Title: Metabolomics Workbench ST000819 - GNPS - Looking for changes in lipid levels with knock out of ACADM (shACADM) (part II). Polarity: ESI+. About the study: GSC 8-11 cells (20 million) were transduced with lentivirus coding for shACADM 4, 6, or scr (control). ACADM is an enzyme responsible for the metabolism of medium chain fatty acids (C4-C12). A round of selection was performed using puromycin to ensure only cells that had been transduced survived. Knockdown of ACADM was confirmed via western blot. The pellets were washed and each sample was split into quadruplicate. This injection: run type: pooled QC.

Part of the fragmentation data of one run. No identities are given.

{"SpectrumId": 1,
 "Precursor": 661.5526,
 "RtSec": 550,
 "MZ": [135.115, 147.118, 149.133, 161.135, 175.148, 203.179, 215.178, 219.179, 229.193, 243.214, 257.189, 257.226, 259.239, 275.205, 278.282, 292.303, 293.210, 293.290, 293.305, 369.350, 643.638, 661.549],
 "relInt": [2, 4, 2, 2, 2, 2, 2, 2, 2, 2, 2, 2, 2, 4, 2, 2, 23, 2, 1, 100, 33, 44]}

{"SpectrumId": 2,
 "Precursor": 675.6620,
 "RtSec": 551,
 "MZ": [281.284, 359.345, 360.350, 638.576, 640.623, 641.682, 642.086, 642.286, 642.480, 642.663, 658.635, 675.660],
 "relInt": [2, 1, 33, 3, 100, 2, 3, 7, 1, 16, 7, 9]}

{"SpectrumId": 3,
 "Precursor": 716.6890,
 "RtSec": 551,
 "MZ": [59.065, 360.351, 369.357, 601.502, 639.621, 640.623, 699.591, 714.406, 716.688],
 "relInt": [28, 1, 1, 1, 1, 4, 1, 1, 100]}

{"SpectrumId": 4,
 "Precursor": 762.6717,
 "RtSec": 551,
 "MZ": [74.099, 184.072, 263.236, 343.258, 369.350, 463.377, 465.393, 491.408, 517.423, 519.437, 545.455, 547.468, 573.483, 601.518, 680.616, 702.602, 727.624, 745.628, 745.716],
 "relInt": [3, 4, 3, 2, 2, 9, 64, 34, 2, 31, 35, 6, 36, 8, 100, 6, 2, 11, 2]}

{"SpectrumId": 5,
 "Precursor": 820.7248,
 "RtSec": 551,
 "MZ": [102.129, 132.138, 184.074, 341.225, 467.368, 521.404, 551.499, 575.503, 641.645, 680.636, 688.562, 688.577, 689.561, 689.581, 743.587, 760.604, 762.608, 785.659, 802.700, 803.687, 803.788, 820.725],
 "relInt": [20, 17, 4, 4, 6, 4, 4, 5, 4, 4, 8, 3, 5, 3, 10, 48, 4, 5, 3, 7, 3, 100]}

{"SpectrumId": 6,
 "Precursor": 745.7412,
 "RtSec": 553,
 "MZ": [59.066, 88.078, 88.113, 184.065, 319.217, 383.372, 384.360, 467.401, 604.529, 687.559, 710.577, 727.726, 728.617, 745.735],
 "relInt": [1, 3, 32, 1, 1, 1, 2, 1, 2, 9, 1, 1, 1, 100]}

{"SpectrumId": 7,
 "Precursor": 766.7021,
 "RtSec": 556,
 "MZ": [59.063, 88.114, 101.110, 102.128, 184.073, 367.331, 369.343, 465.387, 466.386, 467.377, 468.405, 469.399, 575.508, 577.506, 581.534, 661.663, 679.657, 681.625, 748.660, 749.615, 749.735, 764.213],
 "relInt": [7, 45, 5, 100, 6, 6, 12, 6, 6, 6, 6, 5, 5, 6, 5, 16, 6, 26, 4, 7, 4, 5]}

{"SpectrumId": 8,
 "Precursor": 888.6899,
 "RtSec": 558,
 "MZ": [179.142, 259.203, 267.209, 277.215, 285.220, 313.272, 551.500, 569.452, 571.469, 573.488, 575.500, 577.517, 589.479, 591.495, 597.484, 601.516, 603.531, 615.495, 617.508, 853.723, 870.743, 871.733],
 "relInt": [3, 3, 2, 8, 6, 2, 37, 3, 2, 2, 28, 36, 86, 56, 16, 43, 13, 70, 4, 89, 2, 100]}

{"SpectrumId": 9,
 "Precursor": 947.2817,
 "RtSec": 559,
 "MZ": [59.064, 343.212, 663.479, 664.499, 689.512, 690.496, 947.278],
 "relInt": [5, 1, 1, 4, 1, 3, 100]}

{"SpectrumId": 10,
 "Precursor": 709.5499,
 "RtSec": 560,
 "MZ": [135.117, 147.117, 161.132, 175.149, 203.180, 233.227, 243.211, 257.227, 259.242, 273.257, 287.272, 288.275, 295.224, 305.246, 306.255, 341.210, 367.335, 368.337, 369.350, 370.354, 674.590, 709.545],
 "relInt": [2, 3, 3, 2, 1, 1, 2, 1, 1, 1, 2, 1, 2, 4, 3, 4, 15, 21, 75, 100, 78, 46]}

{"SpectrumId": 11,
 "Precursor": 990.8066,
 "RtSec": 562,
 "MZ": [285.222, 309.218, 341.302, 601.512, 625.520, 627.528, 628.541, 629.544, 644.481, 649.510, 651.530, 653.546, 670.477, 671.504, 673.507, 675.538, 909.519, 955.768, 972.815, 973.712, 973.809, 990.800],
 "relInt": [1, 1, 1, 2, 3, 7, 1, 16, 1, 2, 4, 10, 2, 4, 1, 1, 1, 54, 1, 1, 1, 100]}

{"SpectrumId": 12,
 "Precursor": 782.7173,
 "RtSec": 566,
 "MZ": [59.064, 88.077, 88.113, 184.073, 495.433, 523.474, 551.501, 579.528, 723.486, 747.608, 747.640, 765.663, 782.714],
 "relInt": [1, 1, 23, 5, 1, 3, 10, 1, 1, 1, 1, 1, 100]}

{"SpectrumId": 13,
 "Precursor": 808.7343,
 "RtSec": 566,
 "MZ": [88.077, 88.114, 184.073, 521.453, 535.434, 549.486, 577.517, 750.626, 791.671, 806.144, 808.731],
 "relInt": [1, 36, 1, 2, 1, 11, 30, 1, 2, 1, 100]}

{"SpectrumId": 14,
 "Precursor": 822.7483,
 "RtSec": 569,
 "MZ": [74.098, 75.100, 88.114, 102.129, 184.073, 542.481, 549.489, 566.479, 745.623, 787.671, 804.538, 805.653, 805.704, 805.760],
 "relInt": [15, 4, 7, 100, 4, 8, 8, 5, 7, 5, 4, 5, 4, 8]}

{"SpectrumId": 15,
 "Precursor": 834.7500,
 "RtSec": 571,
 "MZ": [88.077, 88.114, 521.456, 523.472, 535.433, 547.469, 549.483, 561.447, 575.502, 577.516, 603.531, 817.687, 834.742],
 "relInt": [1, 34, 2, 1, 1, 3, 7, 1, 24, 5, 14, 3, 100]}

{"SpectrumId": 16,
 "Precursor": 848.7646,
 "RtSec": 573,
 "MZ": [74.099, 88.114, 101.109, 102.128, 184.071, 471.078, 547.491, 549.480, 561.487, 575.492, 575.530, 577.487, 577.524, 620.469, 723.328, 760.582, 761.587, 785.757, 813.737, 830.777, 831.643, 831.774],
 "relInt": [18, 20, 7, 100, 14, 7, 10, 7, 8, 36, 10, 7, 17, 5, 6, 12, 32, 8, 14, 8, 26, 7]}

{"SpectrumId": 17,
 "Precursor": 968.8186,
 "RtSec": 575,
 "MZ": [311.238, 313.254, 339.288, 577.517, 603.532, 604.536, 605.546, 606.553, 607.556, 623.500, 631.567, 648.503, 649.511, 650.517, 651.532, 653.545, 677.554, 853.723, 933.785, 968.818],
 "relInt": [3, 2, 2, 3, 11, 3, 14, 3, 3, 2, 6, 2, 12, 1, 18, 2, 2, 1, 100, 88]}

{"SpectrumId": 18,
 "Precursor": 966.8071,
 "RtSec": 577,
 "MZ": [267.208, 285.223, 291.209, 309.222, 311.238, 337.272, 603.532, 605.546, 621.486, 645.483, 647.500, 649.514, 669.486, 821.660, 931.771, 949.743],
 "relInt": [4, 4, 4, 10, 5, 10, 22, 84, 65, 12, 66, 11, 13, 5, 100, 29]}

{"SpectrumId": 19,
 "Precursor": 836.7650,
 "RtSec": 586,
 "MZ": [59.064, 88.113, 523.470, 549.484, 551.501, 563.467, 575.500, 577.516, 579.526, 605.549, 819.701, 834.087, 836.758],
 "relInt": [1, 29, 3, 5, 7, 1, 1, 15, 1, 3, 2, 1, 100]}

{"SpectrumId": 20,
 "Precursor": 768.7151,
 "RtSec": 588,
 "MZ": [466.395, 467.405, 468.411, 469.412, 493.423, 494.427, 495.431, 496.443, 497.443, 522.457, 523.460, 524.476, 525.477, 550.489, 551.493, 552.504, 553.508, 578.520, 579.523, 606.550, 607.552, 751.668],
 "relInt": [15, 43, 82, 72, 30, 92, 100, 20, 23, 32, 38, 12, 13, 29, 44, 16, 23, 32, 66, 8, 16, 9]}

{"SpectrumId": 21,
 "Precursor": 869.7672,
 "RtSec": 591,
 "MZ": [285.228, 547.469, 548.472, 549.484, 550.488, 570.457, 571.468, 572.471, 573.483, 574.488, 575.500, 576.503, 595.468, 596.472, 597.484, 598.487, 600.502, 601.512, 602.519, 624.503, 834.698, 852.710],
 "relInt": [13, 55, 92, 52, 86, 20, 23, 42, 20, 36, 21, 37, 20, 45, 13, 30, 12, 11, 28, 34, 12, 100]}

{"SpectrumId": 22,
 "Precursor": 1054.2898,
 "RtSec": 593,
 "MZ": [184.071, 207.031, 221.083, 267.000, 281.049, 295.101, 341.014, 355.069, 369.118, 415.028, 429.084, 503.099, 577.120, 1037.228, 1037.258, 1054.291],
 "relInt": [2, 1, 3, 1, 5, 1, 1, 10, 1, 2, 6, 5, 1, 1, 1, 100]}

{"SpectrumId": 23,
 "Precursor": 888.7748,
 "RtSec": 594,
 "MZ": [88.114, 277.218, 313.274, 339.290, 575.501, 577.516, 589.482, 601.516, 603.529, 615.497, 853.723, 871.735, 888.765],
 "relInt": [8, 1, 2, 1, 7, 100, 3, 1, 2, 6, 2, 25, 74]}

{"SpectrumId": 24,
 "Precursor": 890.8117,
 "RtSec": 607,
 "MZ": [59.064, 88.114, 264.267, 575.498, 577.516, 579.531, 591.491, 603.531, 605.547, 617.511, 773.657, 873.743, 890.803],
 "relInt": [1, 18, 1, 3, 12, 22, 1, 3, 1, 2, 1, 6, 100]}

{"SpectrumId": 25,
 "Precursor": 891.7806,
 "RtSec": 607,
 "MZ": [88.114, 89.117, 259.197, 575.494, 576.499, 577.518, 578.524, 579.525, 580.538, 587.601, 590.485, 604.534, 617.515, 618.515, 856.728, 856.775, 873.845, 874.748, 874.785],
 "relInt": [100, 11, 4, 5, 10, 33, 49, 56, 91, 6, 4, 19, 4, 11, 5, 4, 5, 35, 8]}

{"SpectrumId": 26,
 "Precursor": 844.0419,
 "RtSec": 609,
 "MZ": [57.077, 544.546, 546.547, 546.566, 572.591, 826.791],
 "relInt": [2, 97, 29, 20, 13, 100]}

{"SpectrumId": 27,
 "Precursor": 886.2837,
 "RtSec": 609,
 "MZ": [262.254, 264.269, 563.500, 564.508, 580.804, 580.832, 581.831, 582.828, 586.487, 586.591, 588.509, 589.499, 590.526, 600.490, 613.891, 614.896, 626.532, 867.807, 867.842, 868.746, 869.754, 886.288],
 "relInt": [1, 1, 1, 4, 1, 5, 55, 3, 2, 1, 1, 1, 3, 2, 26, 2, 2, 3, 7, 3, 2, 100]}

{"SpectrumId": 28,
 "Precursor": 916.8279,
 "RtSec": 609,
 "MZ": [59.064, 88.114, 577.515, 601.518, 603.530, 605.547, 612.601, 615.495, 617.509, 881.752, 898.852, 899.766, 916.820],
 "relInt": [1, 20, 1, 2, 7, 28, 1, 1, 1, 1, 1, 5, 100]}

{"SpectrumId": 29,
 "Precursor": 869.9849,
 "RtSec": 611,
 "MZ": [88.113, 88.117, 89.112, 524.465, 551.474, 572.585, 581.536, 597.478, 598.507, 598.605, 782.537, 782.583, 852.704, 852.787, 852.820],
 "relInt": [38, 5, 35, 52, 40, 27, 28, 14, 42, 70, 48, 80, 67, 100, 33]}

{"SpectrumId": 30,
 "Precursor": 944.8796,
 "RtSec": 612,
 "MZ": [88.114, 89.117, 102.129, 116.145, 633.575, 941.813],
 "relInt": [100, 20, 46, 6, 3, 3]}
